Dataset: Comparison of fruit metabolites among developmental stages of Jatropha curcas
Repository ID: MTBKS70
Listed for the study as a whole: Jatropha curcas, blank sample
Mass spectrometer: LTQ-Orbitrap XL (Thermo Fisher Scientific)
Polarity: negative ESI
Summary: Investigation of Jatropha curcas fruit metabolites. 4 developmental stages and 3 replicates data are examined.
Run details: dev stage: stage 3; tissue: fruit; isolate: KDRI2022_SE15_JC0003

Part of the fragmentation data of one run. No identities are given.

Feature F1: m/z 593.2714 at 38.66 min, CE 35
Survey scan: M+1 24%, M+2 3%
strong (>30%): 314.9869 241.0357 223.0954
medium (5-30%): 333.0068 277.2962

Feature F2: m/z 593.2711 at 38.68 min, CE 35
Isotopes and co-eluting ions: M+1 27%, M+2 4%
strong (>30%): 315.0273 277.2084 241.0614 222.9784
medium (5-30%): 333.0459

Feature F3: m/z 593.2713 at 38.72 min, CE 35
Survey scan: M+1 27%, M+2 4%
strong (>30%): 315.1283 277.1957 241.0269 223.1019
medium (5-30%): 333.0624

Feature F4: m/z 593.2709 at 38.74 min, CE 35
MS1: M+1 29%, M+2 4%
strong (>30%): 315.0251 277.2887 240.9863 223.0809
medium (5-30%): 333.1535

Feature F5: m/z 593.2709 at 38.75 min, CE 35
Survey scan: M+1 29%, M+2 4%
strong (>30%): 316.0645 315.0691 241.0128 222.9868
medium (5-30%): 334.1311 333.0983 278.2982 277.2043 242.1132 223.9771

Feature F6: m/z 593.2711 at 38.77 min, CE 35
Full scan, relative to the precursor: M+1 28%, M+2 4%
strong (>30%): 315.0610 277.2027 240.9873 223.0064
medium (5-30%): 333.1777

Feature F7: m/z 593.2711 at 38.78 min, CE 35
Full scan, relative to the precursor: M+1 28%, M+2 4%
strong (>30%): 316.0330 315.0806 240.9994 223.0539
medium (5-30%): 334.1317 333.1376 278.3145 277.2333 242.0278 224.0574

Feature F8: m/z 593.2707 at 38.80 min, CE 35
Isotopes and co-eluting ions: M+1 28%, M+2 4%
strong (>30%): 315.0422 277.2450 241.0531 223.0096
medium (5-30%): 333.0833

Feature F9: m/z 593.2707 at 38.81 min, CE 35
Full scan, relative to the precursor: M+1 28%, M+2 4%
strong (>30%): 316.1095 315.0237 241.0488 223.0392
medium (5-30%): 333.1222 278.2626 277.2354 242.1056 224.0933

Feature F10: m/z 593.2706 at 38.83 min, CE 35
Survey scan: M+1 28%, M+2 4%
strong (>30%): 315.0621 241.0122 223.0524
medium (5-30%): 333.1375 277.3431

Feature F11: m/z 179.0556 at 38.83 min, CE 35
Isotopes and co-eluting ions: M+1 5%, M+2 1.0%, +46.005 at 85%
strong (>30%): 161.0964 143.0644 119.0242 89.0134
medium (5-30%): 149.0393 130.9816 113.0562 101.0939 87.0328
weak (<5%): 158.9647

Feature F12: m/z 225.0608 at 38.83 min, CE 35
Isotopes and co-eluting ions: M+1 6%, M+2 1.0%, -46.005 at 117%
strong (>30%): 178.9388

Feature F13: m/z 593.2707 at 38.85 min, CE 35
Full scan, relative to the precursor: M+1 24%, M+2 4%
strong (>30%): 315.1177 277.2894 241.0167 222.9627
medium (5-30%): 333.1306

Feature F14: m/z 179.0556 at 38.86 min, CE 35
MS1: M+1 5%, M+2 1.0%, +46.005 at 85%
strong (>30%): 160.9200 143.1462 118.9515 89.0343
medium (5-30%): 148.9464 131.0091 113.1035 101.0700 87.0355 71.0697
weak (<5%): 158.9793 59.0196

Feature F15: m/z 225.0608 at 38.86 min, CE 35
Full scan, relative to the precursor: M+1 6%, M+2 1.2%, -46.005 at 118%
strong (>30%): 178.9681

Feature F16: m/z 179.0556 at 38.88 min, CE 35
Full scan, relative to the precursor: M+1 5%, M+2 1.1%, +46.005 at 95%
strong (>30%): 160.9571 143.0226 88.9940
medium (5-30%): 159.0692 149.0293 130.9999 119.0398 117.0371 113.0122 101.0877 87.1016
weak (<5%): 71.0754

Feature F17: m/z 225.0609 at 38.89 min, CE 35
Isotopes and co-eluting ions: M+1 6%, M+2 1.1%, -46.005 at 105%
strong (>30%): 179.0327

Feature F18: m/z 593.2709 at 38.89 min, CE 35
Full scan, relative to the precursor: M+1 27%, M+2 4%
strong (>30%): 315.1254 277.2262 241.0535 222.9523
medium (5-30%): 333.0523

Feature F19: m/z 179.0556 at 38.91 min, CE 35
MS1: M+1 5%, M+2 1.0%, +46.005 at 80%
strong (>30%): 161.0561 143.0626 89.0402
medium (5-30%): 159.0977 149.0656 130.9769 118.9697 113.0405 106.8499 87.0634
weak (<5%): 101.0456

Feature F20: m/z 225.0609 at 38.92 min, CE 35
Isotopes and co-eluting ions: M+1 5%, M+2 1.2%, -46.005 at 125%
strong (>30%): 179.0740

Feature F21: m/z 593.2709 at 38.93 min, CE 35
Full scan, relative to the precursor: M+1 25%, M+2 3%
strong (>30%): 315.0863 277.2194 241.0042 223.0850
medium (5-30%): 333.0805

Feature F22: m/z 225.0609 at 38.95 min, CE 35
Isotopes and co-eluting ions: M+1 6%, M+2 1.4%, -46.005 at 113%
strong (>30%): 178.9748

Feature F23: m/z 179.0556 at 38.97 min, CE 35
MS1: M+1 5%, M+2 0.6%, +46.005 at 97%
strong (>30%): 161.0478 143.0962 118.9845 89.0069
medium (5-30%): 149.0444 131.0405 113.0769 101.0080 87.0705

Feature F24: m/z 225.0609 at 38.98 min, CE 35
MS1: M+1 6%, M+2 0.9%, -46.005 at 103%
strong (>30%): 179.0121

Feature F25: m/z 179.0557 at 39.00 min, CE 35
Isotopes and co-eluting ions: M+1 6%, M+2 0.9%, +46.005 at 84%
strong (>30%): 160.9255 143.1149 89.0383
medium (5-30%): 159.0196 149.0266 131.0025 125.1387 118.8825 113.0990 101.0844 87.0614

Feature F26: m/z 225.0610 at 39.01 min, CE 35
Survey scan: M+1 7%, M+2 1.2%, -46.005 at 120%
strong (>30%): 178.9681

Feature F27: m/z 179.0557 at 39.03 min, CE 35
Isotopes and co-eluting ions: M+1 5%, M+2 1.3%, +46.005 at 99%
strong (>30%): 161.1135 143.1252 118.9662 89.0186
medium (5-30%): 148.9857 130.9698 125.0948 117.0179 112.9698 106.8610 101.0854 87.1164 71.0791

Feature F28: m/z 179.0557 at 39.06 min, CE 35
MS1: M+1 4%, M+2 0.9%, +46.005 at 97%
strong (>30%): 160.9503 143.0369 118.9998 89.0448
medium (5-30%): 159.0652 148.9846 130.9986 117.0872 113.0142 101.0774 87.1015 71.0233

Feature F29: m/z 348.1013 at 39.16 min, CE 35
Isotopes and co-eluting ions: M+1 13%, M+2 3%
strong (>30%): 304.0644 207.0400

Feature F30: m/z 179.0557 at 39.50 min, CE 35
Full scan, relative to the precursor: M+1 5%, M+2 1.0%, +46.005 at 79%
strong (>30%): 161.0834 119.0739 89.1058
medium (5-30%): 148.9859 140.9392 131.0060 113.0193 101.1189 87.0842

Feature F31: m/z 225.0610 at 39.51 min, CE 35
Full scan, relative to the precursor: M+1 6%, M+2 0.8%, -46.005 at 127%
strong (>30%): 179.0970
medium (5-30%): 178.4917

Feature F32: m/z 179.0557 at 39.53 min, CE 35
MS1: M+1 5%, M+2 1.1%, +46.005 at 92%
strong (>30%): 160.9419 143.0510 118.9363 89.0477
medium (5-30%): 149.0331 130.9471 117.1259 113.0404 87.0657
weak (<5%): 125.0344 106.9374 71.0062

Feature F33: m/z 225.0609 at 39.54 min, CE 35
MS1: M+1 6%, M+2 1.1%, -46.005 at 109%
strong (>30%): 178.9666

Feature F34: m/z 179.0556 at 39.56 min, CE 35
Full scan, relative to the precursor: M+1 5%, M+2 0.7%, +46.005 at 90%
strong (>30%): 160.9667 143.0692 118.9436 89.0035
medium (5-30%): 159.0464 149.0714 130.9656 113.1015 101.0157 86.9557
weak (<5%): 141.0717 59.0784

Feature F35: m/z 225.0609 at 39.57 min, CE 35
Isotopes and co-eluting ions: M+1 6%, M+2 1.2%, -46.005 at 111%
strong (>30%): 178.9540

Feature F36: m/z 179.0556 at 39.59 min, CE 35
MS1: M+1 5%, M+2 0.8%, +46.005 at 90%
strong (>30%): 161.0063 143.1166 119.0609 89.0206
medium (5-30%): 159.1196 149.0383 131.0513 101.0350 87.0543
weak (<5%): 141.0380

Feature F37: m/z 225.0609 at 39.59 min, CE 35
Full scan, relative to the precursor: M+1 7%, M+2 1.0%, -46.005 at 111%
strong (>30%): 178.9613

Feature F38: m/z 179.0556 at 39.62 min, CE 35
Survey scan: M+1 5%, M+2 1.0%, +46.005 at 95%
strong (>30%): 161.0620 143.1086 119.0970 89.0320
medium (5-30%): 149.0273 130.9365 113.0809 101.0284 87.1105
weak (<5%): 159.0220

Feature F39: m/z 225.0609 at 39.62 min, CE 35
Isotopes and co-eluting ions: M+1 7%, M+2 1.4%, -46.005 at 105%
strong (>30%): 179.0317

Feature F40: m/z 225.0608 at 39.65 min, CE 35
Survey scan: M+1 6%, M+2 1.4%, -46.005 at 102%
strong (>30%): 179.0067

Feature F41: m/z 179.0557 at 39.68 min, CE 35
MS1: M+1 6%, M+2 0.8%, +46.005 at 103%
strong (>30%): 160.9752 143.0585 118.9740 88.9575
medium (5-30%): 159.0717 148.9124 131.0072 125.1369 113.0423 100.9869 87.0451

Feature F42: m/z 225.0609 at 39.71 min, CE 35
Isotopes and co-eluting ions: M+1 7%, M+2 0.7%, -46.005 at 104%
strong (>30%): 178.9942

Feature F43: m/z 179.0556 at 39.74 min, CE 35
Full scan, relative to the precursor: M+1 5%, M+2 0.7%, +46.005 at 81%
strong (>30%): 161.0654 142.9593 118.9823 89.0411
medium (5-30%): 158.9985 149.1332 131.0655 125.0784 113.0938 106.8528 101.1257 86.9883
weak (<5%): 141.1759 59.0483

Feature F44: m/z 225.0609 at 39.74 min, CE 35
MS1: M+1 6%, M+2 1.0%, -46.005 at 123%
strong (>30%): 179.0512

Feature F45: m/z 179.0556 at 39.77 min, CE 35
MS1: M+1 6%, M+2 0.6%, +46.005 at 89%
strong (>30%): 160.9805 143.0248 118.9686 89.1240
medium (5-30%): 158.9301 149.0337 131.0682 125.1586 113.0780 101.0780 87.0757
weak (<5%): 141.0560 117.0205

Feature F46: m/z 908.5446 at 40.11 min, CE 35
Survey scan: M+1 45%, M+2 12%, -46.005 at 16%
strong (>30%): 890.6977 851.8141 833.6006 711.0224 710.1336 550.3866

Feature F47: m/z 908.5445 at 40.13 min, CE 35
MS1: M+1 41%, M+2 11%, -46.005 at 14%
strong (>30%): 847.5164 827.4839 824.8216 791.5493 307.2077

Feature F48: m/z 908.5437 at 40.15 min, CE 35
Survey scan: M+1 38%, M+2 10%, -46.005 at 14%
strong (>30%): 892.5883 889.7618 832.4523 756.5444

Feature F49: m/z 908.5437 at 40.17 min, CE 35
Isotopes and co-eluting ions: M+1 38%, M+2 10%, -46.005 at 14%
strong (>30%): 863.5161 851.7721 849.3748 793.9847 668.1936 593.1725

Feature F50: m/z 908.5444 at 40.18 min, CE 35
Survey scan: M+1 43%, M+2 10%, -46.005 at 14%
strong (>30%): 836.3214 834.3410 832.2914 812.0767 710.9095 672.7275

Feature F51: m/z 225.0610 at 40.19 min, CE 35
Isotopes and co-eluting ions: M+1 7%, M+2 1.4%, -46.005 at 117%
strong (>30%): 178.9512

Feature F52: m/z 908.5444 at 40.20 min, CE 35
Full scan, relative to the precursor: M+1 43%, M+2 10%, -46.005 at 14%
strong (>30%): 896.0370 863.1116 849.1330 837.2510 787.3186 752.2075 652.4706 646.0919 600.4816 581.5333 419.1368

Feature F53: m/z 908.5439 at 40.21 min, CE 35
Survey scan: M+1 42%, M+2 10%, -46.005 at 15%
strong (>30%): 850.3774 819.5398 812.8939 538.2923

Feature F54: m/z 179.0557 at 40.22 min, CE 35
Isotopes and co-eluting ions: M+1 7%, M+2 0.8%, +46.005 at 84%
strong (>30%): 160.9276 143.0214 119.0347 89.0536
medium (5-30%): 148.8681 130.9927 125.0696 112.9936 100.9378 87.0679
weak (<5%): 159.0963

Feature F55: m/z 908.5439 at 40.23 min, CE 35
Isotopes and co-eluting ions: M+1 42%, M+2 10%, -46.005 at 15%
strong (>30%): 891.2322 849.6746 743.7219 721.3685
medium (5-30%): 868.2531 822.7582

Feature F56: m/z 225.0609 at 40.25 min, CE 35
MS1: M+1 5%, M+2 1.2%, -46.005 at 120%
strong (>30%): 178.9880

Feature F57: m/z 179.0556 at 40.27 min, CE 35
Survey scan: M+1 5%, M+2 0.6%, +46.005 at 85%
strong (>30%): 160.9714 142.9672 118.9874 89.0358
medium (5-30%): 149.0651 130.9540 113.0136 101.0738 87.0975

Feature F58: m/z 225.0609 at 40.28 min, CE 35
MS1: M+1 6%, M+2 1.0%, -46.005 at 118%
strong (>30%): 179.0728

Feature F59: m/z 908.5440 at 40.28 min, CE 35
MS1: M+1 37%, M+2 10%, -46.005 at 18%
strong (>30%): 832.3587 816.7610 772.1335 646.3226 507.7128

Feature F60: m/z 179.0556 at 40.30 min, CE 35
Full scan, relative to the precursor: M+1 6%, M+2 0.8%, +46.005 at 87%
strong (>30%): 161.0632 143.0004 118.9029 89.0492
medium (5-30%): 159.0000 148.9823 141.1773 130.9167 125.0123 117.1018 113.0865 100.8985 86.9886

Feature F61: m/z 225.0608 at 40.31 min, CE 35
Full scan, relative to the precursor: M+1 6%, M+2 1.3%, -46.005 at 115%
strong (>30%): 179.0045

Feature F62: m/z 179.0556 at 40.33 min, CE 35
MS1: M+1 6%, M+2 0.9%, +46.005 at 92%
strong (>30%): 161.0266 143.0867 89.0106
medium (5-30%): 149.0170 131.0380 125.0369 119.0103 113.0303 101.0501 86.9403
weak (<5%): 159.1362

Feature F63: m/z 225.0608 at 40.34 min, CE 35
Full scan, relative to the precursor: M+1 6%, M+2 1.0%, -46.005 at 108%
strong (>30%): 178.9472

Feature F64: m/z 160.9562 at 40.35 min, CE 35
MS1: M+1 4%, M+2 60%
strong (>30%): 131.0201 125.0129
medium (5-30%): 143.0039 132.9764 113.0725 101.0896 97.0827 89.0341 85.0051 82.9731 58.9447

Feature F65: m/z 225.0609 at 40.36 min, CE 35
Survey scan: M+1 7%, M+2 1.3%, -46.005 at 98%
strong (>30%): 179.0304

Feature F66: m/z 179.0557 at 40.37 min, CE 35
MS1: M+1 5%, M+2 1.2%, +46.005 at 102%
strong (>30%): 161.0637 142.9528 119.0082 89.0747
medium (5-30%): 149.0276 131.0291 113.0934 101.0658 87.0374
weak (<5%): 125.0012 117.0977

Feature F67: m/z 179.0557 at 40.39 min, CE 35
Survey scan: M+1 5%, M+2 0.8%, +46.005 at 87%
strong (>30%): 161.0901 143.0733 89.0621
medium (5-30%): 148.8562 130.9736 125.1354 118.9711 116.9320 113.0607 87.0680

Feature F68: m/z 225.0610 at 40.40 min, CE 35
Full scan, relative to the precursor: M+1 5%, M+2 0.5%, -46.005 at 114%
strong (>30%): 179.0540
weak (<5%): 207.0597

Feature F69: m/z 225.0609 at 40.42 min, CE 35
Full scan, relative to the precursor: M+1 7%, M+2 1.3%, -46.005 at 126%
strong (>30%): 178.9464

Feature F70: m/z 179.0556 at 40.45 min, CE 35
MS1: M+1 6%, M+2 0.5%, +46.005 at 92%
strong (>30%): 160.9277 143.0154 89.0507
medium (5-30%): 159.0577 149.0455 131.0300 118.9816 112.9645 100.9908 87.0934
weak (<5%): 141.1099 125.0829 117.0457

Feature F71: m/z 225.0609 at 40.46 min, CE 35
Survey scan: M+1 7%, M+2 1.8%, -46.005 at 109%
strong (>30%): 179.0590
weak (<5%): 207.1813

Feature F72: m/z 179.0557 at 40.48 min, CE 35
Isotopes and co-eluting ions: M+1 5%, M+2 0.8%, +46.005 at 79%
strong (>30%): 160.9832 143.0797 118.8887 89.0150
medium (5-30%): 149.1141 131.0131 125.0881 113.0465 101.0450 86.9994 71.0265

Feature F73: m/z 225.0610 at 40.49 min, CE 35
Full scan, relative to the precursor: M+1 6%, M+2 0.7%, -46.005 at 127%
strong (>30%): 178.9551

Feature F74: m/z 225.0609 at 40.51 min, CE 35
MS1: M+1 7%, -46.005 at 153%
strong (>30%): 178.9188

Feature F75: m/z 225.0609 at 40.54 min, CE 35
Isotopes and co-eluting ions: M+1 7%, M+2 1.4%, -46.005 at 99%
strong (>30%): 178.9949

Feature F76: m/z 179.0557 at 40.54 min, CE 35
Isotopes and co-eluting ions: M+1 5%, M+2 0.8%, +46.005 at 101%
strong (>30%): 161.0547 143.0125 119.0532 88.9525
medium (5-30%): 159.0214 149.0046 131.0533 125.1367 117.0814 113.1394 101.0777 87.0746
weak (<5%): 141.0479

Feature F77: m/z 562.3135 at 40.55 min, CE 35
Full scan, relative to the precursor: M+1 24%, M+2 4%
strong (>30%): 502.1658

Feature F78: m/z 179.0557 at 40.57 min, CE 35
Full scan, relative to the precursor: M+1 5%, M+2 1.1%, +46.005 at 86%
strong (>30%): 160.9322 143.0623 89.0830
medium (5-30%): 149.0447 131.0746 118.9550 117.1333 113.0617 101.0142 87.0549 71.0018
weak (<5%): 141.1793

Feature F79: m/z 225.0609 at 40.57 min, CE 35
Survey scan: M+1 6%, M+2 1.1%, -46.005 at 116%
strong (>30%): 179.0803

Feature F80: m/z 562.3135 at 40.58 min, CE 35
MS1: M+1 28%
strong (>30%): 502.1370

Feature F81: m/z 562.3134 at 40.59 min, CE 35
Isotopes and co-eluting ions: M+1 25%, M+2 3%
strong (>30%): 502.1522

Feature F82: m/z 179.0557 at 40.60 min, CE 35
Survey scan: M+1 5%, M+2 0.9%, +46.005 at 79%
strong (>30%): 161.0007 143.1096 119.0492 88.9409
medium (5-30%): 149.0139 131.0240 117.0936 113.1240 101.0527 87.0718
weak (<5%): 158.9901 125.0191

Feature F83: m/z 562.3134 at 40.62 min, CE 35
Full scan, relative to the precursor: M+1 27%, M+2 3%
strong (>30%): 502.2051

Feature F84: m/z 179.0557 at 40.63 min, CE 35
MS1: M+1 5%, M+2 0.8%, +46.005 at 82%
strong (>30%): 161.0020 143.0738 119.0232 88.9216
medium (5-30%): 159.0080 149.1154 130.9398 117.0563 113.0421 101.1097 87.0389
weak (<5%): 106.9913 71.0677

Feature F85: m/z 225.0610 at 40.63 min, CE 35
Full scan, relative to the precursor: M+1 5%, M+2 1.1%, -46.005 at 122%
strong (>30%): 179.0182

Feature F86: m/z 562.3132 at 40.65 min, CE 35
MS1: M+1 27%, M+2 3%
strong (>30%): 502.1180

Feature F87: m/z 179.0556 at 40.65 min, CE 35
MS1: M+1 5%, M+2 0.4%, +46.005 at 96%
strong (>30%): 160.9884 142.9608 89.0641
medium (5-30%): 149.0817 131.0677 125.0653 118.9485 113.1066 101.1157 86.9362 71.0154
weak (<5%): 159.0974

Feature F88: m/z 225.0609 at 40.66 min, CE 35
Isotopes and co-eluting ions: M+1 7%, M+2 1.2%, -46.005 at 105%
strong (>30%): 179.0642

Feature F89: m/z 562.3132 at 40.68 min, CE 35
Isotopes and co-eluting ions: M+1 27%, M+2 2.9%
strong (>30%): 502.1743

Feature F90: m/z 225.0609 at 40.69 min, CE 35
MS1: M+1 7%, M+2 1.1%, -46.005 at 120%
strong (>30%): 178.9751

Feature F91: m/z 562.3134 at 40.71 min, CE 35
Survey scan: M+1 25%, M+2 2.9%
strong (>30%): 502.1696
